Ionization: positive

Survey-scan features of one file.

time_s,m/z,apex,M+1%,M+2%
1019,469.268,3.1e1,-,-
1019,477.322,2.9e1,-,-
1019,749.487,2.3e1,-,-
1020,810.525,7.8e1,-,-
1020,605.356,4.8e1,-,-
1020,613.442,4.5e1,-,-
1020,815.497,4.2e1,-,-
1020,812.521,2.3e1,-,-
1020,519.360,2.3e1,-,-
1021,321.310,6.1e1,-,-
1021,800.477,5.4e1,-,-
1021,228.189,8.3e1,-,-
1021,760.437,8.3e1,-,-
1021,703.412,7.7e1,-,-
1021,663.385,6.0e1,-,-
1021,759.401,4.8e1,-,-
1021,732.440,4.3e1,-,-
1021,761.455,3.5e1,-,-
1022,720.406,1.0e2,-,-
1022,743.424,7.1e1,-,-
1022,228.191,6.9e1,-,-
1022,659.419,5.3e1,-,-
1022,142.095,5.0e1,-,-
1022,732.449,4.2e1,-,-
1022,674.405,4.2e1,53,-
1022,801.467,3.5e1,-,-
1022,811.509,2.4e1,-,-
1022,754.449,2.4e1,-,-
1022,609.298,2.4e1,-,-
1022,226.181,2.4e1,-,-
1022,755.475,2.3e1,-,-
1022,953.589,5.2e1,-,-
1022,692.410,4.6e1,-,-
1022,744.438,4.2e1,-,-
1022,632.477,3.2e1,-,-
1023,610.180,9.2e1,55,-
1023,536.155,8.5e1,46,-
1023,608.282,5.9e1,-,-
1023,454.414,5.1e1,-,-
1024,236.960,2.7e1,-,-
1024,484.374,2.6e1,-,-
1024,772.590,4.5e1,38,-
1024,613.174,2.4e1,-,-
1025,171.145,2.3e1,-,-
1028,103.956,5.7e1,-,-
1028,491.237,4.6e1,-,-
1028,336.262,3.8e1,-,-
1028,569.410,7.8e1,-,-
1028,933.518,5.3e1,-,-
1028,149.020,4.3e1,-,-
1028,392.282,3.4e1,-,-
1028,440.350,2.8e1,-,-
1029,608.291,7.9e1,-,-
1029,419.310,6.6e1,43,-
1029,371.310,5.6e1,31,-
1029,957.597,4.1e1,-,-
1029,182.187,3.8e1,-,-
1029,1046.465,2.9e1,-,-
1029,713.454,2.6e1,-,-
1029,345.236,2.5e1,-,-
1029,889.536,5.0e1,-,-
1029,149.023,4.7e1,-,-
1029,893.491,4.4e1,35,-
1029,1043.475,4.1e1,-,-
1029,234.962,3.5e1,-,-
1029,950.519,2.9e1,-,-
1030,419.304,6.4e1,44,-
1030,595.460,5.0e1,-,-
1030,570.425,3.8e1,-,-
1030,893.472,3.8e1,-,-
1030,445.356,3.7e1,-,-
1030,440.357,3.2e1,-,-
1030,529.379,6.1e1,-,-
1031,520.288,5.8e1,-,-
1031,977.536,3.1e1,-,-
1031,961.562,2.8e1,-,-
1031,982.630,2.7e1,-,-
1031,493.233,3.2e1,-,-
1031,869.431,2.6e1,-,-
1032,569.415,5.8e1,-,-
1032,949.493,2.9e1,87,-
1033,888.519,7.7e1,-,-
1033,345.244,2.4e1,-,-
1033,910.481,3.7e1,46,-
1033,170.091,2.6e1,-,-
1034,616.472,2.3e1,-,-
1034,889.513,3.8e1,-,-
1034,869.417,2.4e1,-,-
1035,311.249,5.2e1,-,-
1035,573.478,5.4e1,-,-
1035,775.529,3.9e1,-,-
1035,311.254,3.7e1,-,-
1035,930.559,2.4e1,-,-
1036,796.582,3.3e1,59,-
1036,337.264,5.1e1,-,-
1036,615.471,4.6e1,-,-
1036,791.498,3.2e1,-,-
1037,489.349,5.2e1,-,-
1037,327.248,6.9e1,-,-
1038,234.959,4.2e1,-,-
1038,893.483,2.8e1,-,-
1038,484.378,2.3e1,35,-
1038,190.956,4.3e1,-,-
1038,171.147,2.3e1,-,-
1039,188.956,5.2e1,-,-
1039,960.573,4.1e1,-,-
1039,848.491,7.2e1,56,-
1040,371.309,2.9e1,-,-
1040,309.219,2.6e1,-,-
1040,229.142,2.5e1,-,-
1040,440.344,2.4e1,-,-
1041,606.273,4.7e1,-,-
1041,570.425,2.8e1,-,-
1041,142.094,3.3e1,-,-
1042,889.522,4.4e1,-,-
1042,822.441,3.5e1,-,-
1042,960.555,2.7e1,-,-
1042,585.436,2.8e1,-,-
1042,170.092,2.7e1,-,-
1043,747.514,7.4e1,-,-
1043,742.485,4.9e1,-,-
1043,680.467,3.5e1,-,-
1043,862.478,2.6e1,-,-
1044,708.505,5.5e1,54,-
1044,740.509,4.9e1,-,-
1044,750.511,6.5e1,-,-
1044,748.525,4.8e1,-,-
1044,853.448,2.6e1,-,-
1045,665.438,4.5e1,-,-
1045,142.097,3.8e1,-,-
1045,585.446,2.4e1,-,-
1045,397.371,2.4e1,-,-
1046,190.955,5.5e1,-,-
1046,660.430,4.5e1,-,-
1046,102.089,3.6e1,-,-
1046,762.452,3.1e1,-,-
1046,182.188,3.0e1,-,-
1046,857.404,7.7e1,-,-
1046,772.493,7.5e1,-,-
1046,700.454,5.8e1,-,-
1046,741.490,5.1e1,-,-
1046,591.488,4.6e1,34,-
1046,503.360,4.0e1,28,-
1046,658.412,3.8e1,-,-
1046,501.351,3.6e1,-,-
1047,855.407,6.9e1,75,-
1047,591.495,4.7e1,-,-
1047,703.407,2.7e1,-,-
1047,780.530,2.4e1,-,-
1048,440.352,3.9e1,-,-
1048,728.580,3.6e1,-,-
1048,788.462,8.5e1,-,-
1048,760.475,3.2e1,-,-
1049,806.562,4.6e1,-,-
1049,862.586,3.7e1,-,-
1049,547.390,2.3e1,-,-
1049,633.393,7.2e1,41,-
1049,616.477,6.9e1,-,-
1049,337.264,5.7e1,-,-
1049,775.521,5.5e1,-,-
1049,731.450,5.5e1,70,-
1049,571.427,5.2e1,-,-
1049,691.419,4.8e1,-,-
1049,836.577,4.2e1,-,-
1049,507.361,3.9e1,-,-
1049,229.140,3.4e1,-,-
1049,860.596,3.2e1,-,-
1050,757.517,6.5e1,46,-
1050,838.563,5.8e1,45,-
1050,702.428,4.2e1,-,-
1050,684.547,3.5e1,-,-
1050,674.431,3.1e1,-,-
1050,611.455,2.8e1,-,-
1050,754.478,2.5e1,-,-
1050,673.417,5.4e1,-,-
1050,190.958,4.8e1,-,-
1050,828.510,4.8e1,73,-
1050,789.460,4.5e1,-,-
1050,839.550,2.8e1,-,-
1052,748.431,9.0e1,54,-
1052,102.092,3.1e1,-,-
1052,570.425,3.9e1,-,-
1053,607.280,8.0e1,-,-
1053,102.072,6.2e1,-,-
1053,234.961,5.1e1,-,-
1053,975.527,3.0e1,-,-
1054,482.814,2.6e1,-,-
1054,170.094,2.5e1,-,-
1054,130.158,3.4e1,-,-
1054,606.275,3.2e1,-,-
1055,182.187,9.8e1,12,-
1055,236.958,4.6e1,-,-
1055,888.515,3.8e1,55,-
1055,440.347,2.9e1,-,-
1055,171.145,2.3e1,-,-
1055,342.259,7.2e1,-,-
1055,848.488,4.1e1,-,-
1055,111.090,2.9e1,-,-
1055,929.559,2.6e1,-,-
1056,105.954,5.3e1,-,-
